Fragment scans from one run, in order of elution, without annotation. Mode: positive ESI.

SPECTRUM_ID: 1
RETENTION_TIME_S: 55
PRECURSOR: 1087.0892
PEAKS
120.0798 7%, 152.0833 9%, 166.0862 22%,
350.1593 8%, 589.2104 5%, 767.7234 8%,
922.0121 100%, 922.2287 8%, 923.0121 16%,
924.0192 9%

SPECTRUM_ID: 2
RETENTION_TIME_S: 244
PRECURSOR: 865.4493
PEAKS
244.1296 53%, 278.1454 45%, 312.2262 28%,
391.2342 27%, 419.2294 33%, 544.2807 100%,
545.2854 32%, 599.3174 29%, 617.3349 36%,
698.3914 39%

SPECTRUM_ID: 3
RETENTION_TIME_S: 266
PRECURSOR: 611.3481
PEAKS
86.0971 11%, 201.1213 10%, 245.1126 100%,
246.1174 24%, 287.1509 21%, 296.1974 11%,
337.1841 7%, 395.2699 10%, 455.2644 8%,
553.2687 15%

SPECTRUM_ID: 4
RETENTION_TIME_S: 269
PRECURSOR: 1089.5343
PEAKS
204.0879 31%, 261.1204 20%, 376.1842 100%,
377.2012 26%, 454.1940 22%, 489.2727 20%,
601.2756 27%, 713.3591 29%, 714.3459 51%,
969.3475 19%

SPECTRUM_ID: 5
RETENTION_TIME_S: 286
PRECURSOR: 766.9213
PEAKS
169.1331 34%, 199.1011 41%, 227.1031 34%,
344.1799 61%, 409.2130 26%, 455.2604 22%,
480.2908 21%, 508.2758 65%, 583.3209 54%,
607.3464 100%

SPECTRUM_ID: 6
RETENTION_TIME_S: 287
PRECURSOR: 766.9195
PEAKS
245.1184 27%, 344.1830 100%, 345.1863 25%,
383.2473 30%, 409.2037 50%, 480.2770 30%,
508.2751 46%, 607.3515 37%, 608.3504 24%,
764.4547 26%

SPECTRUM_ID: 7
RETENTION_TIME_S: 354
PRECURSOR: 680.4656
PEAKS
172.0492 23%, 175.0358 23%, 200.1379 30%,
214.1266 24%, 300.1438 21%, 333.1841 21%,
462.9196 24%, 489.8928 21%, 622.8771 25%,
680.4626 100%

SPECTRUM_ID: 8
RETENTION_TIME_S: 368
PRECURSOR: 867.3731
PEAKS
437.1922 10%, 453.1684 100%, 454.1705 36%,
455.1711 14%

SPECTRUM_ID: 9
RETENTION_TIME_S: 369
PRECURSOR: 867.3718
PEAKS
437.1951 5%, 453.1669 100%, 454.1715 33%,
455.1682 15%

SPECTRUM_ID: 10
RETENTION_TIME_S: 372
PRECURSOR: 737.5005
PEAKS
97.0983 16%, 117.0896 15%, 149.0173 19%,
157.1357 21%, 323.0047 16%, 347.0823 15%,
437.1924 41%, 459.5125 15%, 463.2403 16%,
737.5010 100%

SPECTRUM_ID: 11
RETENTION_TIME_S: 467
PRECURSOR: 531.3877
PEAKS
117.0571 14%, 251.1028 12%, 279.2703 12%,
292.1152 10%, 321.1784 10%, 390.4189 12%,
405.1797 10%, 444.8575 9%, 452.4960 13%,
531.3865 100%

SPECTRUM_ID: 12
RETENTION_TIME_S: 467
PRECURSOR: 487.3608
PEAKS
187.9959 12%, 197.0564 14%, 255.1702 15%,
289.0349 16%, 302.9368 13%, 343.1460 17%,
374.2108 13%, 390.1910 13%, 411.2366 12%,
487.3630 100%

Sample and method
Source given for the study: Homo sapiens
Acquired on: maXis
Preparation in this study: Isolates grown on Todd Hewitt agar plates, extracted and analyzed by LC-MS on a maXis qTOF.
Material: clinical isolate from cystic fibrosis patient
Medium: Todd Hewitt agar
Study: CF Strains Todd Hewitt Agar
Accession: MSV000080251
